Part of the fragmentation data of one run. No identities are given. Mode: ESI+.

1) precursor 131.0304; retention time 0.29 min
# big peaks, > 25 %
131.031
# mid-size peaks, 5–25 %
129.072, 99.944, 113.958, 90.947, 97.992, 118.050, 122.018

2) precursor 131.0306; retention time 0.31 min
# big peaks, > 25 %
131.030
# mid-size peaks, 5–25 %
98.948
# small peaks, ≤ 5 %
84.961

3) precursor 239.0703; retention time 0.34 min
# big peaks, > 25 %
131.031
# mid-size peaks, 5–25 %
131.084, 137.076, 160.100, 194.984, 213.040, 223.114, 165.161, 184.052, 119.000, 174.989, 205.161
# small peaks, ≤ 5 %
214.980

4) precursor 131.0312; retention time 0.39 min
# big peaks, > 25 %
131.031
# mid-size peaks, 5–25 %
102.971, 84.959, 82.015
# small peaks, ≤ 5 %
111.936

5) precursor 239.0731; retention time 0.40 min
# big peaks, > 25 %
131.031
# mid-size peaks, 5–25 %
132.032, 149.038, 216.054, 164.985, 191.060, 229.020, 131.976, 178.026

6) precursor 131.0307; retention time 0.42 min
# big peaks, > 25 %
131.030
# mid-size peaks, 5–25 %
113.963, 99.001, 119.025, 113.057

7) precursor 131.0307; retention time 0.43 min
# big peaks, > 25 %
131.030
# mid-size peaks, 5–25 %
97.026

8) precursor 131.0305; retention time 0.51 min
# big peaks, > 25 %
131.032
# mid-size peaks, 5–25 %
119.013, 108.020, 113.097, 113.961, 90.945

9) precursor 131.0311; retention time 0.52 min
# big peaks, > 25 %
131.032
# mid-size peaks, 5–25 %
75.045, 84.961, 107.971, 119.012, 113.966

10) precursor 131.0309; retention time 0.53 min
# big peaks, > 25 %
131.031
# mid-size peaks, 5–25 %
111.042, 101.058, 105.981, 116.008, 125.963, 83.930, 113.958

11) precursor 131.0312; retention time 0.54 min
# big peaks, > 25 %
131.030
# mid-size peaks, 5–25 %
99.013, 119.001, 83.052, 85.061, 88.968, 120.013, 90.974

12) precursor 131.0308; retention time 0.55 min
# big peaks, > 25 %
131.031
# mid-size peaks, 5–25 %
99.006, 115.962

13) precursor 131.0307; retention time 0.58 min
# big peaks, > 25 %
131.031
# mid-size peaks, 5–25 %
115.997, 115.036, 113.059, 114.998, 97.008, 99.006, 107.977

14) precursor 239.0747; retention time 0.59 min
# big peaks, > 25 %
131.031
# mid-size peaks, 5–25 %
151.106, 132.037, 157.070, 168.976, 181.115
# small peaks, ≤ 5 %
150.966, 199.117, 185.018

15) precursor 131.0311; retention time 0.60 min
# big peaks, > 25 %
131.031
# mid-size peaks, 5–25 %
99.002, 80.028

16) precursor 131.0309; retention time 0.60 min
# big peaks, > 25 %
131.033
# mid-size peaks, 5–25 %
99.007, 84.959, 113.946, 114.019

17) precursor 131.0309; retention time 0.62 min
# big peaks, > 25 %
131.030
# mid-size peaks, 5–25 %
112.005

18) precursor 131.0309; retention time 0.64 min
# big peaks, > 25 %
131.031
# mid-size peaks, 5–25 %
124.951, 113.056
# small peaks, ≤ 5 %
90.970

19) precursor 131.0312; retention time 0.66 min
# big peaks, > 25 %
131.030
# mid-size peaks, 5–25 %
120.041, 89.936, 125.005, 118.026, 99.007, 113.988

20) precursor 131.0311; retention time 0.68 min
# big peaks, > 25 %
131.031
# mid-size peaks, 5–25 %
97.030, 91.027, 106.987, 84.963
# small peaks, ≤ 5 %
99.006

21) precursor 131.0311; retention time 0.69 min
# big peaks, > 25 %
131.031
# mid-size peaks, 5–25 %
113.061, 120.026, 97.004, 127.075, 89.060, 104.987, 112.994
# small peaks, ≤ 5 %
90.950

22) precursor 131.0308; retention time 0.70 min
# big peaks, > 25 %
131.031
# mid-size peaks, 5–25 %
97.007, 113.061, 78.997, 90.949, 113.964

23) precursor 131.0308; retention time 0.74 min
# big peaks, > 25 %
131.032
# mid-size peaks, 5–25 %
99.027, 119.021, 91.024, 120.040, 112.989, 97.028, 122.014, 115.007

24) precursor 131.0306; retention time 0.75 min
# big peaks, > 25 %
131.030
# mid-size peaks, 5–25 %
99.003, 112.078
# small peaks, ≤ 5 %
125.961

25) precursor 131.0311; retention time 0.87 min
# big peaks, > 25 %
131.031
# mid-size peaks, 5–25 %
108.958, 113.963, 112.992
# small peaks, ≤ 5 %
99.002

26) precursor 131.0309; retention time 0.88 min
# big peaks, > 25 %
131.031
# mid-size peaks, 5–25 %
122.024, 112.987, 116.004, 80.022, 97.998

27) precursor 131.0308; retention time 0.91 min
# big peaks, > 25 %
131.033, 99.006
# mid-size peaks, 5–25 %
88.076, 113.960, 113.035, 120.971, 84.955

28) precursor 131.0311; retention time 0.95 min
# big peaks, > 25 %
131.031
# mid-size peaks, 5–25 %
107.023, 97.026, 112.989, 113.984, 113.067

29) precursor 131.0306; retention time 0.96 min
# big peaks, > 25 %
131.030
# mid-size peaks, 5–25 %
120.042, 122.054, 79.993, 97.019, 116.986, 112.076

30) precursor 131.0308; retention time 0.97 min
# big peaks, > 25 %
131.029
# mid-size peaks, 5–25 %
75.030, 127.031, 99.000, 113.965

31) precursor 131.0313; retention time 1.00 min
# big peaks, > 25 %
131.030
# mid-size peaks, 5–25 %
84.959, 99.023, 107.975, 113.966, 128.019, 78.999
# small peaks, ≤ 5 %
115.039

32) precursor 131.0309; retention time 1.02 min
# big peaks, > 25 %
131.031
# mid-size peaks, 5–25 %
99.012, 106.016, 84.959, 106.942, 119.013, 83.975

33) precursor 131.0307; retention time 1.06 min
# big peaks, > 25 %
131.032
# mid-size peaks, 5–25 %
115.994, 80.993, 112.992, 88.010, 97.023, 102.058, 88.078, 99.000
# small peaks, ≤ 5 %
113.958

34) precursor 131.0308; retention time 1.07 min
# big peaks, > 25 %
131.031
# mid-size peaks, 5–25 %
100.028, 84.960, 119.014, 99.001, 107.962, 112.991, 89.034

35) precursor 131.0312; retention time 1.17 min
# big peaks, > 25 %
131.031
# small peaks, ≤ 5 %
88.040

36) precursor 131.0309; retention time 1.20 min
# big peaks, > 25 %
131.030
# mid-size peaks, 5–25 %
122.040, 99.006, 100.947, 113.056

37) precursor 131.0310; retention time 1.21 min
# big peaks, > 25 %
131.029
# mid-size peaks, 5–25 %
120.936, 113.059, 112.988, 113.096, 120.027
# small peaks, ≤ 5 %
121.100

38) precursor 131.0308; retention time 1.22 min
# big peaks, > 25 %
131.031
# mid-size peaks, 5–25 %
97.026, 113.963, 100.987

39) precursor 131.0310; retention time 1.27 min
# big peaks, > 25 %
131.032
# mid-size peaks, 5–25 %
117.958, 99.003, 100.973, 97.023, 112.992, 113.962, 114.970

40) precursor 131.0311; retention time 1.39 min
# big peaks, > 25 %
131.030
# mid-size peaks, 5–25 %
86.099, 103.027, 116.004, 120.042
# small peaks, ≤ 5 %
80.023

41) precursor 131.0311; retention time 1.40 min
# big peaks, > 25 %
131.033
# mid-size peaks, 5–25 %
107.019, 97.022, 98.994, 113.966, 90.938, 116.983

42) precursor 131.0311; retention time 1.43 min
# big peaks, > 25 %
131.032
# mid-size peaks, 5–25 %
97.009, 74.976, 100.028, 102.091, 122.020

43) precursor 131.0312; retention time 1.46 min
# big peaks, > 25 %
131.030
# mid-size peaks, 5–25 %
113.962, 99.001, 111.023, 113.985, 116.987, 79.000

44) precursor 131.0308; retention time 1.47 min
# big peaks, > 25 %
131.030
# mid-size peaks, 5–25 %
113.963, 121.008, 120.043, 118.019, 119.031, 86.097, 99.006
# small peaks, ≤ 5 %
125.948

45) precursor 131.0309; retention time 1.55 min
# big peaks, > 25 %
131.031
# mid-size peaks, 5–25 %
80.025, 120.044, 99.006, 118.859, 125.953, 120.021
# small peaks, ≤ 5 %
106.932

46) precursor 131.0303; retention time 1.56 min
# big peaks, > 25 %
131.031
# mid-size peaks, 5–25 %
129.052, 119.015, 111.966, 78.998, 113.966, 99.005
# small peaks, ≤ 5 %
107.950

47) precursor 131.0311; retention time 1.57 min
# big peaks, > 25 %
131.032
# mid-size peaks, 5–25 %
120.021, 120.048, 119.017, 97.027, 112.994, 100.028
# small peaks, ≤ 5 %
125.961, 105.030, 105.069, 107.951

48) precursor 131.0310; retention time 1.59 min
# big peaks, > 25 %
131.030
# mid-size peaks, 5–25 %
85.946, 84.962, 113.075, 99.004, 90.937, 86.060, 112.991, 97.030, 115.006, 113.964

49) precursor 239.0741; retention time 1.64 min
# big peaks, > 25 %
131.031
# mid-size peaks, 5–25 %
187.914, 197.091, 207.034, 149.035, 175.028, 112.990, 219.995, 179.067, 151.958, 133.031, 203.991, 223.125, 100.988, 132.036, 183.027, 215.069
# small peaks, ≤ 5 %
187.023

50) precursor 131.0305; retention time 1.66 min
# big peaks, > 25 %
131.031
# mid-size peaks, 5–25 %
120.044, 119.014, 90.945, 98.979, 113.963, 99.002, 112.076, 117.945, 125.960
# small peaks, ≤ 5 %
126.965

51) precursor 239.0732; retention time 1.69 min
# big peaks, > 25 %
131.032
# mid-size peaks, 5–25 %
220.117, 171.972, 132.006, 225.044, 185.107
# small peaks, ≤ 5 %
87.041

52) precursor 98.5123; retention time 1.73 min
# big peaks, > 25 %
87.005, 97.010, 86.009, 95.011
# mid-size peaks, 5–25 %
90.950

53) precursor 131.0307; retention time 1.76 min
# big peaks, > 25 %
131.031
# mid-size peaks, 5–25 %
97.037, 99.006, 113.959, 90.949

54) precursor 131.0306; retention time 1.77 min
# big peaks, > 25 %
131.030
# mid-size peaks, 5–25 %
99.002, 128.044, 122.019

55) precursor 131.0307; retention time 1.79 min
# big peaks, > 25 %
131.032
# mid-size peaks, 5–25 %
84.964, 97.986, 113.062, 97.006

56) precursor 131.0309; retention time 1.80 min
# big peaks, > 25 %
131.032
# mid-size peaks, 5–25 %
89.946, 99.000, 116.004, 75.042, 121.030

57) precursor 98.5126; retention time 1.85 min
# big peaks, > 25 %
87.004
# mid-size peaks, 5–25 %
96.010, 90.949, 93.018

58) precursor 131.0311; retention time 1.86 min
# big peaks, > 25 %
131.031
# mid-size peaks, 5–25 %
112.997, 80.995, 120.025, 99.014, 109.018, 113.057

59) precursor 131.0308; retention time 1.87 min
# big peaks, > 25 %
131.032
# mid-size peaks, 5–25 %
99.950, 113.959

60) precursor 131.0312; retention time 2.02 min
# big peaks, > 25 %
131.031
# mid-size peaks, 5–25 %
110.954, 97.998, 97.022, 90.987

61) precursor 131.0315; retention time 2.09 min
# big peaks, > 25 %
131.031
# mid-size peaks, 5–25 %
99.007, 99.032, 110.037, 120.027
# small peaks, ≤ 5 %
115.013, 113.962

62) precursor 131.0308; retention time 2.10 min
# big peaks, > 25 %
131.031
# mid-size peaks, 5–25 %
107.025, 104.910
# small peaks, ≤ 5 %
112.013, 121.968, 97.007, 119.011

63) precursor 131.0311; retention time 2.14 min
# big peaks, > 25 %
131.031
# mid-size peaks, 5–25 %
90.947, 117.015, 114.067, 80.024, 98.998, 102.967, 112.015, 112.992
# small peaks, ≤ 5 %
113.984, 97.027, 113.964

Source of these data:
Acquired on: maXis 4G
Run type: blank
Project: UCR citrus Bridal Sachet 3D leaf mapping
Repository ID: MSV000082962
